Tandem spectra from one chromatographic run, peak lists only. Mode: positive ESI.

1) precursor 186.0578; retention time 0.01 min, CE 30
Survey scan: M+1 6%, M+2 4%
93.0574 107 / 106.0653 654 / 168.0478 226 / 186.0583 9999

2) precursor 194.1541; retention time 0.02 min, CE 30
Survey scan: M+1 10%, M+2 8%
98.0602 120 / 104.0706 128 / 135.0443 460 / 194.1541 9999

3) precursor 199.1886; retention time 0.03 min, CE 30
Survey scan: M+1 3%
74.0966 170 / 199.1890 9999

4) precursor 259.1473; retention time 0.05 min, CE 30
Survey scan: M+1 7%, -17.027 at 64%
80.9481 9999 / 82.9450 1133 / 88.0893 912 / 246.7474 914 / 259.1499 1120

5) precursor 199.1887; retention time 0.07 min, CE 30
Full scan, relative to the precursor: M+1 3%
74.0966 141 / 80.9480 120 / 199.1889 9999

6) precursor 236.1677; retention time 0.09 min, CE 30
95.0499 319 / 101.9041 282 / 104.0708 9999 / 132.1493 281 / 133.1048 1095 / 135.0838 1341 / 141.0006 674 / 171.1203 2092 /
219.0477 3921 / 219.1669 303 / 219.1899 576 / 236.1682 4628

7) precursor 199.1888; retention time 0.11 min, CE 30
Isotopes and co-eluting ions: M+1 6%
74.0964 115 / 80.9479 83 / 199.1890 9999

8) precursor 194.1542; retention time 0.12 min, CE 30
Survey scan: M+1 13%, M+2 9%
98.0600 93 / 104.0708 124 / 135.0442 512 / 194.1542 9999

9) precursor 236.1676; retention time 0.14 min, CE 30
104.0708 9999 / 105.0732 340 / 133.1043 1418 / 135.0838 662 / 141.0010 1216 / 171.1204 2060 / 197.8534 327 / 210.2392 311 /
219.0475 5165 / 219.1893 568 / 236.1678 5312

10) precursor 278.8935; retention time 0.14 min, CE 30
80.9480 1402 / 90.9769 178 / 149.0235 9999 / 167.0346 107 / 205.0866 202

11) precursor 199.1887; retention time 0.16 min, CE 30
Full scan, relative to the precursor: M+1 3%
74.0968 157 / 80.9481 105 / 199.1889 9999

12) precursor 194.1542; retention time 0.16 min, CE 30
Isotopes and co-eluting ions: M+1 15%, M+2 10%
98.0599 135 / 104.0710 146 / 135.0442 469 / 194.1541 9999

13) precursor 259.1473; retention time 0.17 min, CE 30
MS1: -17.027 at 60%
80.9480 9999 / 82.9450 2407 / 225.2478 1205 / 259.1512 5882

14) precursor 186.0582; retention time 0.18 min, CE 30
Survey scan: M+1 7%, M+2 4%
93.0575 122 / 106.0653 578 / 168.0476 197 / 186.0583 9999

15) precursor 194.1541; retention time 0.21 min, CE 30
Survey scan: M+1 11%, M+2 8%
98.0602 157 / 104.0707 146 / 135.0443 457 / 194.1541 9999

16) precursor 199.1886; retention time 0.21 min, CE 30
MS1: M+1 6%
74.0964 165 / 80.9479 105 / 100.0755 81 / 199.1889 9999

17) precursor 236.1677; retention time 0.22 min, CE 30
104.0708 9999 / 133.1048 1498 / 135.0840 450 / 141.0006 1548 / 143.0889 324 / 171.1205 1940 / 190.8783 286 / 219.0477 5468 /
236.1682 4536

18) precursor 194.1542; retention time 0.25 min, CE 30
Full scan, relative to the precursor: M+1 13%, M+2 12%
98.0601 117 / 104.0708 157 / 135.0440 425 / 194.1541 9999

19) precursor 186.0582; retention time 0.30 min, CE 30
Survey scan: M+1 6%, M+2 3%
93.0572 118 / 106.0653 629 / 168.0479 217 / 186.0583 9999

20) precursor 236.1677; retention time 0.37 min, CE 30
87.9240 271 / 95.0493 330 / 104.0708 9999 / 105.0737 357 / 127.1241 226 / 133.1045 1503 / 135.0837 970 / 141.0007 584 /
171.1204 1604 / 219.0473 4628 / 219.2239 310 / 236.1677 3608

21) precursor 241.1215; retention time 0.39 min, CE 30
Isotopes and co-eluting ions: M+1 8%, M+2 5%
196.0641 9999

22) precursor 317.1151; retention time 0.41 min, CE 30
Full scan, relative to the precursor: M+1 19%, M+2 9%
201.0771 9999 / 317.1142 3741

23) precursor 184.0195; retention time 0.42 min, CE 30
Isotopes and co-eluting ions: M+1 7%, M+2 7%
102.0914 5844 / 184.0196 9999

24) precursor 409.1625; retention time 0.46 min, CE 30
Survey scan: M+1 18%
185.0431 5723 / 247.0611 7214 / 247.0951 9999 / 247.1316 4621

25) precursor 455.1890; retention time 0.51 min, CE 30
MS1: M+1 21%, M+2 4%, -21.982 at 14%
213.2051 54 / 455.1889 9999

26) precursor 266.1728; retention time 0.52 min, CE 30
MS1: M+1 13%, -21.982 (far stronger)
129.0728 81 / 266.1729 9999

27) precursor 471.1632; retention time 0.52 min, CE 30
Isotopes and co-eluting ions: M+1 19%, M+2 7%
219.1890 101 / 471.1634 9999

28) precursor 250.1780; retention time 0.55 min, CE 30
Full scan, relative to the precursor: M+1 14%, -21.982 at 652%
215.9883 105 / 250.1780 9999

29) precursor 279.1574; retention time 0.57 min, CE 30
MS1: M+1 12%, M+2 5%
80.9478 233 / 114.0372 189 / 137.1194 232 / 149.0235 9999 / 154.1226 153 / 161.0996 212 / 170.0999 1708 / 205.0863 220 /
234.0983 6083 / 279.1566 125

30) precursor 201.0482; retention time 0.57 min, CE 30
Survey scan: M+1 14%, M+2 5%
201.0040 79 / 201.0483 9999 / 201.0833 58 / 201.0924 66

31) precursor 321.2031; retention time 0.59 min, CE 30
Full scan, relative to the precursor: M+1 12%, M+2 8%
88.0759 705 / 88.1122 9999 / 303.1931 105 / 321.2056 159

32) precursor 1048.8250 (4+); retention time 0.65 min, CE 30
70.0653 8285 / 72.0809 5712 / 86.0966 6952 / 120.0810 7841 / 169.0972 3137 / 183.1494 6513 / 211.1443 6894 / 270.1812 3064 /
310.2132 2773 / 342.1120 2983 / 360.1223 6054 / 367.2342 3469 / 866.3721 9999 / 867.3726 3630 / 928.8758 4663 / 929.2064 3906 /
1029.5824 2766 / 1030.0813 3073 / 1103.6174 4187 / 1237.7068 2815 / 1238.2046 4563 / 1392.7938 3276

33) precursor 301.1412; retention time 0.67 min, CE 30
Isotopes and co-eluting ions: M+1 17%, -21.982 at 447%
106.0649 130 / 113.0599 199 / 240.2329 209 / 256.2284 140 / 301.1438 9999

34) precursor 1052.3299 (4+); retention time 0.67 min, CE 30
70.0653 9560 / 72.0809 7197 / 86.0966 8686 / 120.0809 9833 / 183.1494 8476 / 190.0534 9872 / 211.1442 8002 / 270.1808 4221 /
310.2136 3725 / 367.2342 3999 / 374.1392 4855 / 880.3856 9999 / 881.3895 3784 / 928.8738 5981 / 929.2041 5507 / 1103.1176 3798 /
1103.6221 6279 / 1237.7126 5283 / 1238.2053 6752 / 1238.6876 4001 / 1392.8236 5849 / 1393.2990 5024

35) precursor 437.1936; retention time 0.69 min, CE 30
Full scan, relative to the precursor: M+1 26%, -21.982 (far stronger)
303.1212 278 / 437.1936 9999

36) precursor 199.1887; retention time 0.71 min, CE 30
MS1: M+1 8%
74.0965 178 / 83.0856 98 / 84.9597 146 / 100.0759 82 / 143.0858 164 / 199.1889 9999

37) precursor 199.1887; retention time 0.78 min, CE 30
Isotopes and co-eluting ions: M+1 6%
74.0965 137 / 84.9597 120 / 100.0760 86 / 199.1889 9999

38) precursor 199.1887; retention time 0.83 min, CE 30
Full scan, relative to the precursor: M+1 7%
74.0965 158 / 84.9597 92 / 199.1888 9999

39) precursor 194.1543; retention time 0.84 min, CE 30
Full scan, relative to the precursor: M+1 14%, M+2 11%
98.0601 120 / 104.0709 166 / 129.0728 84 / 135.0441 464 / 194.1541 9999

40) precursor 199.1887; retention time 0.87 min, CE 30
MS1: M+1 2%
74.0966 143 / 84.9598 111 / 199.1889 9999

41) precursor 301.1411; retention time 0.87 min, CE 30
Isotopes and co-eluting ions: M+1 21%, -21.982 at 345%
80.9476 124 / 106.0654 97 / 153.0549 183 / 301.1432 9999

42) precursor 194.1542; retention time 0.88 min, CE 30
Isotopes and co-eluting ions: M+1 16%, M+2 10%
98.0600 136 / 104.0707 182 / 135.0441 469 / 194.1541 9999

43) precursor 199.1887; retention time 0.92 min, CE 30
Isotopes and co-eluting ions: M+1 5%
74.0966 169 / 84.9597 86 / 199.1889 9999

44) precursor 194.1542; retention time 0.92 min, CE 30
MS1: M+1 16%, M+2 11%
98.0600 106 / 104.0705 150 / 129.0729 79 / 135.0441 427 / 194.1541 9999

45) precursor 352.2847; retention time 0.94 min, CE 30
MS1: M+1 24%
80.9478 9999 / 81.8805 5234 / 150.1879 4201 / 219.1813 6513

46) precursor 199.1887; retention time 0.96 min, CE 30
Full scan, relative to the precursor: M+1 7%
74.0966 172 / 199.1889 9999

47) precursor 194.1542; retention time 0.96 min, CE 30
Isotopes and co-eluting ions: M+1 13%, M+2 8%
98.0600 164 / 104.0707 180 / 129.0735 81 / 135.0442 463 / 194.1542 9999

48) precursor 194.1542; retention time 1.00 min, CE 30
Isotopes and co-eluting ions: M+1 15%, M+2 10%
98.0601 154 / 104.0707 167 / 135.0441 471 / 194.1541 9999

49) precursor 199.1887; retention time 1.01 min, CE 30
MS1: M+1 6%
74.0965 179 / 84.9598 51 / 199.1889 9999

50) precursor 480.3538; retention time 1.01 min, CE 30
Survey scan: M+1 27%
94.0702 5283 / 145.1221 6215 / 155.0711 5053 / 163.1331 8300 / 219.1821 9535 / 317.1939 5229 / 480.3496 9999

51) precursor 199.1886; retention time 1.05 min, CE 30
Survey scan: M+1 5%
74.0965 159 / 84.9599 89 / 100.0758 86 / 199.1887 9999

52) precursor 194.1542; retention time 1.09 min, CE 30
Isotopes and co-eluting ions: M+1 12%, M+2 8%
98.0601 127 / 104.0708 164 / 135.0443 412 / 194.1541 9999

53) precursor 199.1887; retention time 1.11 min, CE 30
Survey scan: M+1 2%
74.0966 154 / 199.1889 9999

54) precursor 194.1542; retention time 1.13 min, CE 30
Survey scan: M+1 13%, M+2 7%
98.0600 136 / 104.0709 155 / 135.0441 390 / 194.1540 9999

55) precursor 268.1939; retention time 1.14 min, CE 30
183.0920 280 / 184.0954 472 / 211.1232 9999 / 253.1701 1433 / 268.1931 8451

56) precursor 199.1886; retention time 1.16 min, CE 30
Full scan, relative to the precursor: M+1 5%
74.0965 164 / 199.1889 9999

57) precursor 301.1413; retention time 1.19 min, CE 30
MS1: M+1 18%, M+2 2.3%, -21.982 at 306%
217.8362 53 / 301.1418 9999

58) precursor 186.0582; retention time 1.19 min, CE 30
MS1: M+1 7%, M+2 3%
93.0574 110 / 106.0652 637 / 168.0478 215 / 186.0582 9999

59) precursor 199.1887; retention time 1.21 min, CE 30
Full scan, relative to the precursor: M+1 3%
74.0965 132 / 83.0855 75 / 199.1889 9999

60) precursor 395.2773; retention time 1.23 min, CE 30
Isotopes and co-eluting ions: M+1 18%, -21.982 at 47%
395.2772 9999

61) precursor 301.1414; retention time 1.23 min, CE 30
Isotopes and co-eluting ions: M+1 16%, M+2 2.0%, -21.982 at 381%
217.8296 82 / 301.1417 9999

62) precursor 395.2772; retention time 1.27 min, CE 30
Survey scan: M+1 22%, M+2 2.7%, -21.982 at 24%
395.2771 9999

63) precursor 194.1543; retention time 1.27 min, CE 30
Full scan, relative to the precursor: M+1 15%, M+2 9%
98.0604 150 / 104.0708 166 / 129.0727 82 / 135.0442 372 / 194.1541 9999

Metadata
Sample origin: Arabidopsis thaliana
Acquired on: Thermo Q Exactive HF hybrid Orbitrap
Run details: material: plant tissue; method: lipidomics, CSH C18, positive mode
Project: Arabidopsis Nit1 knockout metabolomics
